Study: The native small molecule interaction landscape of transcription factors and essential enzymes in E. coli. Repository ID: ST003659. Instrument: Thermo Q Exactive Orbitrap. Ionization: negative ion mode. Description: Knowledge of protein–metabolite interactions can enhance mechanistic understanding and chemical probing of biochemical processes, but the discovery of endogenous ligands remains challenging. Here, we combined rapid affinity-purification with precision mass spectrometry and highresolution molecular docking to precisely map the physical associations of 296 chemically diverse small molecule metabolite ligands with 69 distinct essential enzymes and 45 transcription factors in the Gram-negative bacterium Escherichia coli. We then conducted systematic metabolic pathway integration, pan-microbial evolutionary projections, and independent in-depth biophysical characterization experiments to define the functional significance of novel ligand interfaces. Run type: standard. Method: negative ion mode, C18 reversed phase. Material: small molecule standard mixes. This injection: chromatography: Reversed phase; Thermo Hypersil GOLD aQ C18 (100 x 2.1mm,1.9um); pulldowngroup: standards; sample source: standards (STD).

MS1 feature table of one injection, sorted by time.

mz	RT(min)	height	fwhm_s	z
349.858	0.08	7.5e3	6	-
358.864	0.10	5.2e3	7	-
305.055	0.13	5.7e3	14	-
392.841	0.13	4.9e3	7	-
542.824	0.15	4.3e3	6	-
320.927	0.17	5.5e3	13	-
456.840	0.19	7.3e3	15	-
343.876	0.19	6.2e3	13	-
618.717	0.19	5.7e3	9	-
478.841	0.19	5.0e3	8	-
182.954	0.19	5.0e3	15	-
250.987	0.19	4.9e3	12	-
234.567	0.21	4.2e3	8	-
191.107	0.22	6.3e3	14	-
402.821	0.22	5.5e3	8	-
159.101	0.22	5.5e3	8	-
538.795	0.24	7.0e3	8	-
150.937	0.24	5.9e3	15	-
227.165	0.24	5.6e3	18	-
368.876	0.24	5.6e3	8	-
177.951	0.24	4.8e3	7	-
588.777	0.24	4.5e3	6	-
252.945	0.26	6.9e3	17	-
473.853	0.26	6.0e3	11	-
334.881	0.26	5.3e3	9	-
608.787	0.26	5.0e3	6	-
155.946	0.26	4.8e3	10	-
358.873	0.28	7.6e3	13	-
169.013	0.28	6.8e3	11	-
300.902	0.28	6.8e3	9	-
157.049	0.28	5.6e3	14	-
164.938	0.28	5.4e3	8	-
160.982	0.28	5.1e3	7	-
504.808	0.28	5.1e3	7	-
207.065	0.30	1.5e4	14	-
278.942	0.30	7.8e3	15	-
302.898	0.30	6.5e3	11	-
194.929	0.30	5.7e3	11	-
258.179	0.30	4.5e3	9	-
168.948	0.32	6.8e3	9	-
